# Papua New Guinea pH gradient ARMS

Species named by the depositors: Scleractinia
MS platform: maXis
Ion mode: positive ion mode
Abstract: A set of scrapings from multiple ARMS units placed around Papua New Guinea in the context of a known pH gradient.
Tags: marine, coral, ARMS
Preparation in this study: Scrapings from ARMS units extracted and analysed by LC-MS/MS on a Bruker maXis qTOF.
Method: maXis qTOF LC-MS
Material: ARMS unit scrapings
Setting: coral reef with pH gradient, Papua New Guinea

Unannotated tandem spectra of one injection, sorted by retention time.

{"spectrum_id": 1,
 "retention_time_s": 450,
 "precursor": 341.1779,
 "mz": [105.002,107.087,109.072,110.977,111.985,119.015,119.086,133.101,137.027,153.027,167.035,171.033,183.030,183.057,184.039,197.050,223.071,241.069,254.084,285.150,304.136,341.177],
 "rel_int": [215,260,203,235,260,255,265,295,280,411,185,205,330,185,200,263,288,213,193,213,190,999]}

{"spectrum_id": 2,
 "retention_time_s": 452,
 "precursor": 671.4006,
 "mz": [107.084,184.074,205.103,273.023,307.164,311.233,312.233,323.195,325.230,347.195,348.196,349.197,355.224,369.242,385.147,393.243,487.295,498.487,669.235,669.422,669.511,671.405],
 "rel_int": [198,217,203,252,329,261,198,384,165,999,307,189,222,349,255,302,187,187,173,250,200,230]}

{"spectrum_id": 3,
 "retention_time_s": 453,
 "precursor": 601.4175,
 "mz": [205.120,213.161,215.139,229.032,252.235,262.918,273.172,307.155,317.178,320.179,323.195,324.198,325.209,330.156,330.276,335.189,341.167,348.198,374.224,471.289,488.355,535.248],
 "rel_int": [83,73,70,76,86,69,75,72,218,68,999,235,85,73,114,145,72,97,72,149,69,80]}

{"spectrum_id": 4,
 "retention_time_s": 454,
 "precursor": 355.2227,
 "mz": [105.071,137.133,149.135,157.096,164.012,168.981,173.051,185.133,195.071,199.057,215.101,221.153,241.055,243.031,267.167,268.162,273.188,285.170,303.152,303.188,304.186,317.173],
 "rel_int": [241,152,155,146,190,221,172,146,144,175,161,192,155,166,531,284,152,712,169,999,233,144]}

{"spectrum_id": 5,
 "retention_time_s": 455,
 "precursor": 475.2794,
 "mz": [105.073,107.083,145.099,158.962,190.099,229.122,255.170,259.088,273.178,283.188,301.175,323.196,336.196,364.201,370.238,404.311,409.212,410.299,456.232,473.156,473.261,475.283],
 "rel_int": [142,129,176,165,144,157,160,191,136,168,139,160,155,134,176,176,160,197,139,131,129,999]}

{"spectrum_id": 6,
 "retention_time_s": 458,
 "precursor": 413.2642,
 "mz": [102.052,110.066,115.076,121.063,126.058,127.110,131.088,135.116,139.037,156.089,205.106,239.180,303.182,315.220,317.177,335.194,343.223,347.207,351.167,375.233,391.064,413.269],
 "rel_int": [97,107,99,105,111,92,146,117,999,121,127,95,97,99,123,115,113,109,138,117,97,465]}

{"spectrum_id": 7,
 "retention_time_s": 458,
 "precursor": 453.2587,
 "mz": [111.118,121.103,123.117,148.108,149.095,170.087,208.121,233.116,300.213,305.154,314.207,315.196,317.175,327.297,331.292,337.178,338.182,351.231,355.188,403.184,433.363,451.336],
 "rel_int": [147,147,147,166,145,142,180,166,191,139,153,153,164,156,153,999,344,197,139,172,153,156]}

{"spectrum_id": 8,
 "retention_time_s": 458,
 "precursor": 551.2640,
 "mz": [111.043,165.164,237.159,249.154,284.131,305.209,311.029,315.192,321.088,433.181,443.313,450.246,478.265,487.198,522.287,523.269,531.818,533.245,534.260,547.686,549.252,551.265],
 "rel_int": [52,65,73,60,65,62,63,58,54,63,50,65,56,53,54,72,55,154,63,56,83,999]}

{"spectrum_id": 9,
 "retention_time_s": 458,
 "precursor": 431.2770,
 "mz": [107.085,111.045,125.060,133.104,137.097,139.040,145.099,147.117,151.076,153.052,159.117,161.133,175.076,193.122,195.096,205.118,209.119,229.089,231.139,315.190,316.202,373.327],
 "rel_int": [312,324,380,177,206,523,329,378,395,415,209,999,319,422,169,167,174,187,201,820,300,174]}

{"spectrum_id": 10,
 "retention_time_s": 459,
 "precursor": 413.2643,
 "mz": [107.086,109.101,130.999,139.036,139.061,140.038,141.069,147.115,148.082,160.988,163.111,163.147,176.033,184.954,185.098,211.112,229.158,247.215,327.197,347.192,368.269,392.806],
 "rel_int": [266,192,185,999,215,188,168,198,155,202,172,185,182,175,161,202,175,158,175,161,158,155]}

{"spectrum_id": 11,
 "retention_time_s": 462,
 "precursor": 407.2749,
 "mz": [95.086,109.103,121.098,129.068,131.081,137.095,146.999,147.115,149.024,151.933,157.098,171.114,225.157,242.067,274.133,281.171,295.150,296.144,296.206,309.193,359.299,407.275],
 "rel_int": [123,107,123,107,109,130,111,115,176,105,119,159,111,121,102,102,240,102,136,102,102,999]}

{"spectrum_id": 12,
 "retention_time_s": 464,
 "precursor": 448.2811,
 "mz": [124.939,134.098,156.077,201.166,202.083,203.085,231.085,259.240,268.208,279.244,287.201,300.233,322.234,325.138,329.198,329.249,332.119,347.229,351.190,431.241,445.277,448.286],
 "rel_int": [154,165,151,174,526,221,154,137,145,171,355,162,137,182,151,165,145,157,154,145,151,999]}

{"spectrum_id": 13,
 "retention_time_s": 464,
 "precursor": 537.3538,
 "mz": [148.123,166.076,171.036,221.120,231.135,234.135,235.095,269.131,277.017,281.200,323.146,333.186,360.731,394.267,457.335,471.315,478.253,497.347,498.313,534.318,535.398,537.354],
 "rel_int": [193,193,170,209,186,186,170,193,180,212,215,170,170,196,193,177,202,247,273,247,190,999]}

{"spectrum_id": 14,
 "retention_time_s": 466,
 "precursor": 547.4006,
 "mz": [159.040,173.072,234.117,243.223,252.029,264.246,268.224,293.177,294.184,311.192,313.181,329.202,331.195,334.877,345.244,365.171,437.217,477.148,509.729,545.202,545.402,545.499],
 "rel_int": [109,105,113,124,101,117,109,562,163,551,103,417,149,111,121,144,253,107,109,107,999,144]}

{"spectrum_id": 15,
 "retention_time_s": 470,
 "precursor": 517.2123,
 "mz": [107.087,109.102,137.130,147.116,149.127,162.072,214.969,215.968,216.967,227.105,242.128,256.978,258.979,269.001,307.027,309.054,311.045,323.046,349.057,363.063,365.055,406.110],
 "rel_int": [172,507,374,235,249,172,999,193,845,195,272,218,285,245,274,162,158,293,183,164,523,191]}

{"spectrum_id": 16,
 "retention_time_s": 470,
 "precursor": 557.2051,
 "mz": [137.063,156.958,173.101,178.128,218.118,226.958,245.223,283.906,287.192,300.209,310.931,315.206,365.658,367.071,383.166,423.240,499.332,501.366,523.207,554.341,555.198,557.209],
 "rel_int": [117,146,101,119,97,103,113,125,214,103,125,99,105,107,97,107,119,101,101,123,709,999]}

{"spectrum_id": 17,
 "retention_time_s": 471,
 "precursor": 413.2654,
 "mz": [107.080,107.963,121.098,123.116,129.122,136.118,139.036,151.072,163.096,175.148,183.104,190.105,205.129,220.115,225.073,253.104,285.171,299.181,303.175,344.185,377.194,411.283],
 "rel_int": [136,127,131,170,118,131,999,145,129,129,138,163,131,138,134,145,134,125,120,136,120,125]}

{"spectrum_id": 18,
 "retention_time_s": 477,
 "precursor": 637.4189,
 "mz": [131.086,235.144,310.166,325.205,338.203,515.309,516.327,544.199,559.239,559.340,560.237,578.256,605.237,606.265,619.256,620.259,621.274,634.319,635.259,635.320,635.445,637.421],
 "rel_int": [101,95,95,138,92,104,210,118,357,92,177,120,151,107,381,283,92,351,451,157,112,999]}

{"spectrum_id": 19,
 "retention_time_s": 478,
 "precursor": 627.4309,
 "mz": [106.851,109.095,325.211,326.212,344.193,349.211,350.214,359.212,361.214,504.369,511.244,537.230,537.267,543.261,549.298,555.243,570.361,587.262,605.450,606.438,625.264,625.309],
 "rel_int": [40,35,999,242,33,354,70,111,38,42,58,110,35,41,33,64,35,37,43,61,89,74]}

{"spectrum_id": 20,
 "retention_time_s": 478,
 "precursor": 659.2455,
 "mz": [109.099,116.069,133.100,175.118,191.144,197.130,207.097,209.193,213.167,226.131,233.131,325.208,326.215,337.204,353.214,393.222,495.232,551.204,627.221,628.232,656.957,659.248],
 "rel_int": [143,57,72,64,58,70,65,62,57,70,62,103,97,71,115,97,62,104,62,90,61,999]}

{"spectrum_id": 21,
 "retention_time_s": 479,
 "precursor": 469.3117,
 "mz": [129.983,189.006,194.932,200.952,203.175,257.084,282.222,295.145,308.110,327.229,332.020,356.224,363.256,369.213,381.302,408.114,439.237,455.319,465.044,467.249,467.300,469.312],
 "rel_int": [130,71,75,84,84,75,73,115,104,100,105,86,134,84,98,123,79,98,140,100,81,999]}

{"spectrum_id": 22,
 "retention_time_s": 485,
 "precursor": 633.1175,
 "mz": [206.048,207.178,226.949,235.212,260.096,269.076,321.905,336.894,348.923,360.221,361.257,368.243,515.320,521.334,537.230,538.227,555.300,557.272,558.235,605.277,613.136,633.122],
 "rel_int": [219,231,751,211,215,215,252,244,231,235,382,215,508,244,223,288,248,223,231,231,280,999]}

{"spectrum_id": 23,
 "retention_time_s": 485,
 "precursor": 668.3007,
 "mz": [158.962,179.139,215.177,295.114,313.107,313.210,330.923,369.181,375.219,392.215,481.372,558.245,559.242,587.229,587.296,613.274,614.279,629.247,637.134,637.249,665.397,668.305],
 "rel_int": [33,29,32,35,27,29,27,99,29,26,27,37,26,29,33,51,64,43,27,43,31,999]}

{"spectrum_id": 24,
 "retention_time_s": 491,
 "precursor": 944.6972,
 "mz": [226.956,305.160,311.179,481.425,482.433,483.344,484.349,485.351,539.233,557.717,563.220,593.270,594.287,605.226,615.268,625.303,625.801,637.173,637.236,637.307,659.293,660.283],
 "rel_int": [100,93,91,153,133,999,420,158,106,93,98,217,196,116,148,113,95,91,194,214,219,126]}

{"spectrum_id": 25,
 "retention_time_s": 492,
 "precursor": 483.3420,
 "mz": [133.103,136.121,161.064,175.144,229.068,233.143,237.104,294.096,295.138,349.175,359.246,381.283,388.255,389.291,421.264,426.838,435.300,439.316,481.359,481.392,481.428,483.344],
 "rel_int": [142,133,146,117,115,144,120,155,140,120,137,113,135,142,129,122,109,111,281,140,129,999]}

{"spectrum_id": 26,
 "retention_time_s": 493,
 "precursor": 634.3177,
 "mz": [107.082,119.083,131.090,143.078,158.964,216.920,226.952,315.011,331.279,349.231,355.113,362.930,363.224,393.096,525.180,538.332,550.260,552.274,581.242,582.245,591.237,634.321],
 "rel_int": [97,122,95,99,99,102,135,117,99,97,97,112,194,120,135,97,102,97,489,207,97,999]}

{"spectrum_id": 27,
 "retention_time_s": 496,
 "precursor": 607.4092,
 "mz": [133.107,151.071,197.091,205.154,283.169,305.112,307.135,350.124,351.220,353.925,385.183,445.386,467.283,516.342,531.217,539.196,549.271,551.263,558.375,591.295,605.401,607.410],
 "rel_int": [114,142,131,140,134,114,114,125,140,118,134,129,112,213,110,134,138,114,131,131,134,999]}

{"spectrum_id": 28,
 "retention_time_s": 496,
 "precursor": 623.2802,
 "mz": [164.921,199.125,275.271,299.183,301.207,365.170,452.313,503.311,531.251,549.254,555.235,559.233,560.256,564.279,565.343,582.309,591.261,595.260,605.259,621.259,621.381,623.289],
 "rel_int": [344,152,142,149,140,156,145,255,237,204,204,175,168,158,140,145,305,152,308,204,214,999]}

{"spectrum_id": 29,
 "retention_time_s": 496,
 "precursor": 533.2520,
 "mz": [105.006,221.149,252.162,262.919,333.193,342.163,381.190,477.250,487.260,489.270,491.320,500.218,502.235,505.258,505.294,513.212,515.246,515.307,516.244,517.248,524.423,533.255],
 "rel_int": [62,61,60,73,63,73,59,74,56,55,101,59,65,135,55,58,691,61,469,146,64,999]}

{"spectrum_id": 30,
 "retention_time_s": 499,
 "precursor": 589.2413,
 "mz": [295.188,301.219,313.204,319.179,331.210,473.286,483.221,484.237,485.213,511.207,513.224,527.208,529.220,530.227,533.258,543.237,544.245,546.169,587.228,587.331,587.580,589.245],
 "rel_int": [70,84,70,61,97,59,101,97,108,66,78,151,116,67,97,89,105,64,671,75,72,999]}

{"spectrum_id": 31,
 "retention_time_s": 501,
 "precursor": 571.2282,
 "mz": [129.990,153.130,158.963,199.102,236.131,261.111,288.995,301.210,302.201,331.256,437.179,449.216,465.272,498.202,499.229,512.217,553.222,554.220,556.341,569.396,569.527,571.230],
 "rel_int": [74,88,165,96,113,74,77,115,131,101,80,84,79,162,87,74,134,87,77,158,74,999]}

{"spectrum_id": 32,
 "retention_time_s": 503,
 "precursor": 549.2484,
 "mz": [116.022,150.065,150.131,236.137,257.069,307.184,327.219,389.170,476.234,477.216,480.471,504.252,505.254,521.247,522.263,525.276,533.261,534.213,547.282,547.369,547.496,549.250],
 "rel_int": [118,111,127,105,133,125,111,125,179,232,116,199,328,256,212,135,120,138,118,164,142,999]}

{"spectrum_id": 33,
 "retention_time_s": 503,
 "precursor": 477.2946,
 "mz": [107.086,129.981,131.049,141.024,141.128,201.161,244.056,265.173,279.141,328.228,339.233,340.227,359.172,369.241,370.242,371.162,373.286,388.244,431.250,463.347,475.322,477.297],
 "rel_int": [81,115,113,94,113,85,91,102,107,89,100,120,78,727,192,81,98,118,104,111,305,999]}

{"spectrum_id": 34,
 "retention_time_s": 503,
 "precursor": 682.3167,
 "mz": [155.072,191.080,301.204,317.199,327.225,353.301,354.308,371.230,377.242,378.245,393.256,395.216,397.328,416.264,486.308,545.255,565.315,574.246,619.311,653.274,679.436,680.469],
 "rel_int": [185,158,143,227,570,829,233,140,999,737,143,140,140,158,170,149,149,146,167,143,379,277]}

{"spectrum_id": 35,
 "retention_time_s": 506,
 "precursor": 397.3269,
 "mz": [74.090,107.967,117.057,146.074,155.089,161.132,191.103,199.143,215.174,235.132,312.213,322.226,327.227,327.272,328.231,329.223,338.210,339.184,345.274,359.247,395.322,397.329],
 "rel_int": [126,98,155,94,119,124,77,115,94,96,77,79,356,85,189,122,100,89,94,90,96,999]}

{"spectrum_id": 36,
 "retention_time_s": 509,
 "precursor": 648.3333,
 "mz": [158.959,164.923,273.103,289.160,289.186,301.207,313.107,327.237,330.289,334.193,345.237,349.198,363.196,504.414,505.206,590.092,607.403,610.345,645.436,646.234,646.445,648.339],
 "rel_int": [151,140,154,199,148,137,145,145,132,170,135,159,143,145,167,154,143,143,186,135,229,999]}

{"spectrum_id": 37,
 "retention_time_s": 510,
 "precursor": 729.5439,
 "mz": [109.062,117.087,161.011,179.179,226.952,349.172,357.168,362.154,362.919,365.304,377.254,390.258,392.991,401.272,415.189,421.179,424.224,436.893,457.190,721.528,726.514,729.548],
 "rel_int": [158,182,168,175,292,151,151,189,148,158,209,189,148,151,213,203,175,155,199,151,179,999]}

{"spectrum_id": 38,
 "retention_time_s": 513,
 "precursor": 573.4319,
 "mz": [116.107,180.173,226.949,283.282,311.268,313.202,353.240,357.227,371.215,390.721,435.225,439.333,455.336,504.373,513.168,515.415,535.330,537.422,556.415,556.523,571.444,573.435],
 "rel_int": [113,69,121,115,69,88,104,108,92,94,69,71,71,71,63,63,69,65,85,73,79,999]}

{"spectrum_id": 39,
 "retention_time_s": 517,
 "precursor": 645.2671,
 "mz": [220.930,226.952,264.120,307.233,329.245,511.231,579.402,583.222,586.244,587.260,587.435,591.271,595.225,610.422,613.241,614.255,627.263,642.280,642.355,643.404,643.479,645.269],
 "rel_int": [33,33,30,33,31,31,33,46,34,32,31,36,33,29,47,58,59,30,34,66,165,999]}

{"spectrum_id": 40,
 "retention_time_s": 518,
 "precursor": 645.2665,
 "mz": [129.987,184.065,315.128,336.919,354.296,372.244,373.225,448.908,507.247,535.238,538.235,539.186,544.296,545.234,595.224,613.238,614.242,630.304,642.602,643.410,643.474,645.269],
 "rel_int": [47,51,78,49,52,50,72,52,51,51,63,63,60,51,74,66,69,47,54,51,130,999]}

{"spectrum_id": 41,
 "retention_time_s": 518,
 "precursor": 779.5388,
 "mz": [98.061,139.033,140.040,153.051,154.054,157.046,271.203,273.217,353.203,398.911,401.267,402.268,421.898,475.358,482.291,526.325,573.184,645.277,645.323,646.277,683.879,777.505],
 "rel_int": [45,186,78,82,60,45,73,49,49,46,999,234,62,45,59,53,52,64,45,57,46,65]}

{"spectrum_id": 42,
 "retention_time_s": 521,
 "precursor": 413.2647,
 "mz": [105.073,108.004,123.040,123.073,139.036,140.040,150.128,153.047,155.037,181.042,197.077,203.178,249.103,283.216,284.201,297.224,301.179,351.317,371.168,383.222,411.467,411.502],
 "rel_int": [155,171,360,192,999,134,186,308,171,292,161,140,152,128,128,177,189,146,137,134,143,134]}

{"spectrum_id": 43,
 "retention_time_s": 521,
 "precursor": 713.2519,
 "mz": [222.032,304.188,352.900,373.227,378.901,385.238,388.239,423.932,505.196,576.059,607.230,608.239,609.234,637.236,638.235,645.266,646.268,646.340,649.322,661.453,667.257,698.482],
 "rel_int": [209,128,126,133,128,199,174,143,161,133,564,423,154,181,179,999,176,138,133,154,131,128]}

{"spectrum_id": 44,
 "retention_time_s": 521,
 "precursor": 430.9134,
 "mz": [90.984,132.986,139.013,149.096,156.010,158.963,226.951,227.951,229.755,262.247,294.929,311.296,345.148,346.151,365.244,385.234,387.236,390.159,391.162,414.293,429.248,429.328],
 "rel_int": [150,192,201,129,120,723,999,204,138,156,108,99,114,108,150,138,153,144,114,144,288,228]}

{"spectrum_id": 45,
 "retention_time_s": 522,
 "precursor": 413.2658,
 "mz": [123.042,139.036,140.040,153.050,181.048,283.201,325.211,383.218],
 "rel_int": [67,999,48,133,109,36,36,39]}

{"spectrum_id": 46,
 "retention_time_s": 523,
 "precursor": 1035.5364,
 "mz": [158.965,226.952,261.156,316.133,331.184,472.885,473.924,643.297,645.267,646.279,646.395,647.280,649.820,650.221,661.229,681.270,702.855,829.479,838.836,881.565,912.372,957.773],
 "rel_int": [74,90,91,63,81,65,63,75,999,377,68,124,71,62,84,80,96,72,85,72,77,78]}

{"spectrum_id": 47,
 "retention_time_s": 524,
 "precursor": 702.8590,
 "mz": [158.966,171.065,217.207,226.949,232.912,289.256,294.950,311.219,362.930,363.913,364.258,364.935,410.893,466.875,492.100,655.371,659.283,660.278,661.325,662.303,673.381,679.276],
 "rel_int": [156,150,153,999,169,171,150,169,244,150,165,193,165,169,153,199,493,232,253,184,150,153]}

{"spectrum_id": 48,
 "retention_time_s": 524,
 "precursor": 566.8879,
 "mz": [158.963,173.074,174.134,174.949,200.946,223.146,226.950,227.949,247.209,257.132,262.883,265.007,278.221,294.939,309.112,311.107,312.213,327.154,463.304,471.180,478.327,546.392],
 "rel_int": [148,145,151,161,109,193,999,209,116,209,135,170,129,129,122,112,132,148,141,170,109,148]}

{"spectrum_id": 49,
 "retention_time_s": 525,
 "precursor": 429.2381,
 "mz": [109.105,116.066,137.128,139.062,158.965,161.969,176.974,199.946,213.129,226.955,229.041,301.144,309.868,311.291,312.304,315.135,347.081,375.253,395.239,411.433,427.311,427.356],
 "rel_int": [145,188,141,148,999,111,184,123,80,332,120,111,108,148,92,111,80,145,98,138,114,157]}

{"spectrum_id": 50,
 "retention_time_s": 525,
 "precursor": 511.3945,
 "mz": [191.023,220.935,235.123,257.081,289.144,307.163,333.193,341.233,341.284,342.241,384.316,431.381,447.391,463.231,464.517,467.808,469.346,478.479,480.771,493.562,508.490,511.395],
 "rel_int": [130,85,85,87,104,101,113,127,151,139,85,75,71,94,64,137,78,104,57,64,75,999]}

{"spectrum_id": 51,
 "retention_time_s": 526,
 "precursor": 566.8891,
 "mz": [125.075,155.086,158.963,179.106,200.943,217.994,226.949,240.932,277.179,279.074,289.100,291.178,311.092,319.207,324.259,327.164,353.248,367.318,440.143,441.237,522.315,565.120],
 "rel_int": [99,128,133,188,107,146,999,177,125,130,107,123,141,115,97,97,162,104,133,107,110,115]}

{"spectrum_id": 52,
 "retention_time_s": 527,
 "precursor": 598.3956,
 "mz": [173.077,226.947,243.944,276.931,300.199,303.924,316.259,330.274,341.247,356.303,397.232,424.883,455.098,461.776,463.209,521.324,522.338,533.326,554.268,587.199,595.392,595.445],
 "rel_int": [661,958,567,634,648,688,688,648,661,567,634,580,999,729,945,661,648,756,607,594,823,702]}

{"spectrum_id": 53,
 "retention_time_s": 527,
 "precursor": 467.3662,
 "mz": [95.090,124.057,129.987,137.060,147.081,208.259,211.144,219.097,233.119,235.165,242.925,260.134,262.915,294.304,314.807,401.336,414.118,427.291,436.219,442.334,465.268,467.372],
 "rel_int": [42,66,248,136,108,68,92,88,94,79,123,83,94,114,72,53,132,77,99,81,72,999]}

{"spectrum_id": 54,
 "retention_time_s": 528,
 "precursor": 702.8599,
 "mz": [226.950,226.991,227.943,293.155,294.941,298.175,301.138,347.218,356.085,362.924,365.939,375.291,409.225,430.922,434.276,484.357,486.356,502.186,516.921,633.290,637.289,670.874],
 "rel_int": [999,148,108,119,235,114,185,119,132,380,114,108,166,182,153,119,193,127,172,145,122,116]}

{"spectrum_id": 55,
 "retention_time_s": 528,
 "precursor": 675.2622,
 "mz": [158.968,200.953,203.175,226.948,253.146,270.969,283.222,288.918,295.945,336.928,341.188,345.174,354.255,359.220,391.167,407.140,468.885,479.232,648.932,673.510,673.562,675.260],
 "rel_int": [92,376,90,98,81,85,82,81,87,193,81,101,85,89,81,394,84,79,109,84,115,999]}

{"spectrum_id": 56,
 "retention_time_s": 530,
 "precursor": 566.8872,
 "mz": [133.100,158.966,159.962,168.090,173.070,175.110,177.977,204.138,218.121,221.153,226.952,245.149,259.169,277.172,278.185,282.139,304.925,371.105,477.361,500.329,527.290,528.296],
 "rel_int": [165,301,116,211,162,148,156,119,130,127,999,133,142,130,142,127,133,122,142,122,151,156]}

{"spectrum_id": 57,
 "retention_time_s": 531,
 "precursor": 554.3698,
 "mz": [109.101,154.048,155.012,200.950,213.161,216.917,219.219,226.955,265.964,298.169,333.946,336.920,339.214,352.904,356.228,420.841,456.314,485.334,489.412,524.501,538.439,554.373],
 "rel_int": [98,84,81,151,78,86,106,274,87,78,81,81,79,94,79,98,87,89,89,89,87,999]}

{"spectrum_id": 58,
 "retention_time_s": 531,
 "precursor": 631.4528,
 "mz": [107.084,142.938,223.140,226.953,259.127,271.979,289.136,292.910,336.931,341.196,341.243,344.387,359.222,360.224,378.235,408.272,431.928,558.513,611.329,613.452,629.460,631.455],
 "rel_int": [146,155,181,680,250,169,152,181,164,135,273,181,999,149,172,146,138,195,146,141,144,290]}

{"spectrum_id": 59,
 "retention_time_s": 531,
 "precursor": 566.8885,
 "mz": [117.070,123.871,158.964,175.084,211.095,226.952,227.949,277.176,292.917,294.926,313.174,327.172,342.249,362.931,371.255,429.285,438.888,440.248,532.868,564.322,564.426,565.325],
 "rel_int": [106,114,534,137,145,999,163,175,111,137,126,106,173,152,137,103,147,108,173,129,137,111]}

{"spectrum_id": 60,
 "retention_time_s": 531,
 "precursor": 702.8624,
 "mz": [158.962,220.916,226.952,294.945,301.207,311.153,329.104,341.232,342.260,362.926,365.133,377.075,379.204,430.918,477.235,485.198,497.306,515.308,547.301,554.869,619.797,701.347],
 "rel_int": [241,203,999,194,150,173,147,188,150,250,147,159,165,141,153,135,238,135,144,150,150,156]}
